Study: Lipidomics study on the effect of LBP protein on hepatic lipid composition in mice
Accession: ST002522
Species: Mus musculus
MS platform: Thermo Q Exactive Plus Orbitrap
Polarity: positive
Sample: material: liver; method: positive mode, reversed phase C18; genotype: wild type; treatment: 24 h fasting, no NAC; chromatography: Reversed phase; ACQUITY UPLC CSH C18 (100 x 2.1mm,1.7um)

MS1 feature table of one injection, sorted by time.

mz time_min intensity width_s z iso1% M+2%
242.439 15.36 3.7e6 5 - - -
1044.799 15.36 3.5e6 6 1 79 -
860.731 15.36 3.3e6 7 1 62 -
242.196 15.36 2.9e6 4 - - -
210.079 15.36 9.2e5 29 - - -
926.813 15.38 9.8e6 12 1 75 -
912.803 15.38 8.5e6 8 1 73 -
847.677 15.38 4.8e6 6 - - -
864.762 15.38 3.7e6 6 1 55 -
623.503 15.38 2.9e6 14 1 45 -
883.753 15.38 2.7e6 10 - - -
1443.002 15.40 1.1e7 9 1 76 43
210.677 15.40 3.7e6 12 - - -
630.617 15.40 2.7e6 6 - - -
1426.980 15.40 2.5e6 8 - - -
947.708 15.40 2.4e6 7 - - -
210.683 15.40 2.4e6 12 - - -
899.782 15.42 4.6e6 9 - - -
547.471 15.42 3.4e6 8 1 34 -
889.665 15.42 2.0e6 5 - - -
235.936 15.42 1.4e6 4 - - -
873.693 15.43 1.2e7 5 1 60 -
217.432 15.43 9.2e6 5 - - -
571.471 15.43 8.6e6 4 1 38 -
217.188 15.43 8.4e6 6 2 18 -
916.793 15.43 7.6e6 9 1 58 -
778.690 15.43 6.4e6 5 1 72 -
217.438 15.43 5.3e6 6 - - -
851.711 15.43 5.3e6 6 - - -
925.801 15.43 5.1e6 10 - - -
223.181 15.43 3.9e6 6 - - -
910.784 15.43 3.8e6 12 1 52 -
1719.440 15.43 2.0e6 4 1 114 -
866.772 15.43 1.3e6 9 - - -
210.133 15.43 1.3e6 32 - - -
1451.991 15.45 1.3e7 8 1 93 50
602.522 15.45 7.1e6 8 1 38 -
1473.972 15.45 3.1e6 13 1 71 -
966.755 15.47 8.0e6 5 - - -
223.692 15.49 1.4e7 9 2 19 -
223.936 15.49 1.4e7 15 - - -
597.487 15.49 1.2e7 10 1 58 -
1020.801 15.49 8.9e6 6 1 79 -
223.943 15.49 8.1e6 4 - - -
877.727 15.49 6.8e6 9 1 66 -
936.798 15.49 4.5e6 16 - - -
1773.475 15.49 2.4e6 8 - - -
269.226 15.51 1.6e6 16 - - -
236.196 15.52 1.2e7 5 - - -
236.447 15.52 7.8e6 3 - - -
1000.830 15.52 6.7e6 5 1 64 -
986.802 15.52 2.9e6 5 - - -
807.571 15.52 1.8e6 50 - - -
949.723 15.54 1.1e7 8 1 82 -
945.658 15.54 9.0e6 4 - - -
1496.038 15.54 6.5e6 17 1 49 -
647.504 15.54 6.3e6 6 - - -
927.740 15.54 4.0e6 4 - - -
985.796 15.54 2.7e6 5 - - -
1479.010 15.54 1.6e6 13 - - -
901.718 15.56 3.1e6 17 - - -
936.788 15.56 3.1e6 14 - - -
980.855 15.58 7.5e6 14 - - -
1771.466 15.58 1.8e6 8 - - -
634.541 15.58 1.4e6 17 - - -
242.189 15.60 6.9e6 4 2 28 -
956.769 15.60 6.6e6 7 1 82 -
974.727 15.60 5.0e6 4 1 49 -
890.778 15.62 1.1e7 5 1 58 21
854.721 15.62 9.4e6 5 - - -
217.432 15.62 8.7e6 6 - - -
1038.845 15.62 5.0e6 6 - - -
938.774 15.62 3.2e6 14 - - -
1746.457 15.62 2.4e6 5 - - -
1054.875 15.62 2.4e6 8 - - -
873.693 15.64 8.8e6 8 1 65 -
595.472 15.64 3.8e6 3 - - -
889.665 15.64 1.6e6 5 - - -
938.820 15.65 1.3e7 8 1 81 24
881.742 15.65 1.1e7 9 - - -
210.677 15.65 4.4e6 5 - - -
217.438 15.65 3.2e6 8 - - -
740.676 15.65 3.1e6 4 - - -
804.705 15.67 1.3e7 5 1 58 -
899.708 15.67 1.2e7 16 1 67 -
926.815 15.67 7.4e6 5 1 71 -
912.805 15.67 6.6e6 4 - - -
847.678 15.67 4.6e6 4 - - -
846.734 15.67 4.3e6 4 - - -
832.729 15.67 3.8e6 12 - - -
917.797 15.67 2.8e6 5 - - -
915.682 15.67 2.6e6 9 - - -
210.928 15.67 2.4e6 9 - - -
876.799 15.70 7.4e6 6 - - -
878.814 15.70 2.9e6 14 - - -
976.828 15.72 1.3e7 6 1 48 -
975.818 15.72 1.2e7 5 - - -
236.692 15.72 7.9e6 6 - - -
1030.876 15.72 6.8e6 7 - - -
962.806 15.72 6.4e6 5 - - -
301.224 15.72 5.7e6 9 - - -
951.738 15.72 5.6e6 6 1 62 -
236.943 15.72 5.1e6 4 - - -
1016.862 15.72 4.3e6 5 - - -
236.700 15.72 3.3e6 4 - - -
230.447 15.74 1.1e7 7 - - -
623.503 15.74 7.9e6 6 1 44 -
902.815 15.74 5.7e6 7 1 61 -
904.744 15.74 5.2e6 4 - - -
961.795 15.74 5.0e6 6 - - -
888.801 15.74 4.0e6 5 - - -
204.678 15.74 3.6e6 5 - - -
204.683 15.74 2.5e6 4 - - -
862.747 15.76 3.4e6 5 - - -
823.677 15.76 2.4e6 4 - - -
1022.816 15.77 8.2e6 7 1 72 41
1472.036 15.77 7.6e6 9 1 59 -
958.784 15.77 5.4e6 5 1 85 -
1445.019 15.77 4.3e6 4 - - -
547.471 15.79 1.3e7 5 1 38 -
928.830 15.79 1.2e7 6 1 62 23
914.818 15.79 1.0e7 6 1 50 -
949.722 15.79 4.5e6 4 - - -
242.693 15.79 3.6e6 4 - - -
663.454 15.79 1.9e6 6 - - -
211.432 15.81 8.2e6 6 - - -
236.189 15.81 6.3e6 4 - - -
211.187 15.81 5.0e6 8 - - -
849.692 15.81 4.6e6 7 - - -
828.713 15.81 4.5e6 6 - - -
211.438 15.81 2.8e6 7 - - -
853.725 15.83 1.2e7 5 - - -
1697.454 15.83 6.8e6 4 1 90 -
871.856 15.84 1.2e7 12 - - -
871.657 15.84 1.1e7 15 - - -
217.942 15.84 9.6e6 14 - - -
1723.469 15.84 8.7e6 7 1 138 66
871.676 15.84 7.8e6 12 - - -
274.273 15.84 2.7e6 46 - - -
1749.485 15.88 1.1e7 9 1 96 76
888.765 15.88 9.3e6 6 1 82 -
1775.506 15.88 6.4e6 4 1 109 -
301.227 15.90 1.1e7 16 - - -
914.777 15.90 4.2e6 16 - - -
1773.487 15.94 4.9e6 6 1 93 -
921.880 15.95 1.3e7 5 - - -
236.692 15.95 1.0e7 9 - - -
903.740 15.95 9.4e6 7 1 59 -
236.700 15.95 7.2e6 9 - - -
236.943 15.95 7.0e6 9 - - -
647.504 15.95 7.0e6 6 1 46 -
1031.882 15.95 5.1e6 9 - - -
236.950 15.95 4.8e6 8 - - -
1030.878 15.95 4.7e6 8 - - -
1016.864 15.95 4.3e6 8 - - -
301.232 15.97 7.1e6 7 - - -
806.721 15.97 6.9e6 8 - - -
854.729 15.97 6.2e6 15 - - -
871.833 15.99 1.1e7 3 - - -
597.487 15.99 1.1e7 10 - - -
928.828 16.04 7.7e6 4 - - -
942.842 16.04 7.4e6 5 - - -
806.567 16.04 5.6e6 7 - - -
956.852 16.04 4.5e6 16 - - -
782.568 16.04 3.9e6 9 - - -
1471.032 16.04 3.7e6 4 - - -
951.741 16.04 3.6e6 9 - - -
912.798 16.07 1.3e7 8 - - -
997.803 16.07 1.2e7 4 - - -
237.196 16.08 7.1e6 8 - - -
1032.895 16.08 5.9e6 5 - - -
237.447 16.08 4.5e6 7 - - -
237.203 16.08 4.0e6 9 - - -
1018.876 16.08 3.8e6 5 - - -
274.273 16.08 2.3e6 13 - - -
992.864 16.10 1.3e7 6 1 74 -
927.738 16.10 9.4e6 9 1 79 23
905.757 16.10 8.7e6 9 1 76 -
625.518 16.10 7.4e6 5 - - -
879.743 16.12 1.0e7 6 - - -
230.951 16.12 9.7e6 9 - - -
623.503 16.12 9.7e6 6 1 49 -
902.728 16.12 7.5e6 11 - - -
963.812 16.12 4.5e6 5 - - -
301.221 16.15 5.4e6 5 - - -
1025.836 16.15 4.4e6 10 - - -
960.798 16.17 7.6e6 4 - - -
547.471 16.19 1.3e7 4 - - -
211.942 16.19 9.4e6 4 - - -
877.723 16.23 1.3e7 8 1 60 -
873.691 16.24 1.1e7 7 - - -
218.942 16.24 2.6e6 9 - - -
899.682 16.26 1.2e7 10 - - -
224.950 16.26 9.8e6 9 - - -
881.756 16.26 9.3e6 10 - - -
899.702 16.26 7.5e6 7 - - -
970.868 16.29 3.6e6 5 - - -
846.801 16.29 3.4e6 8 - - -
1779.529 16.30 4.3e6 4 - - -
224.195 16.30 3.5e6 3 - - -
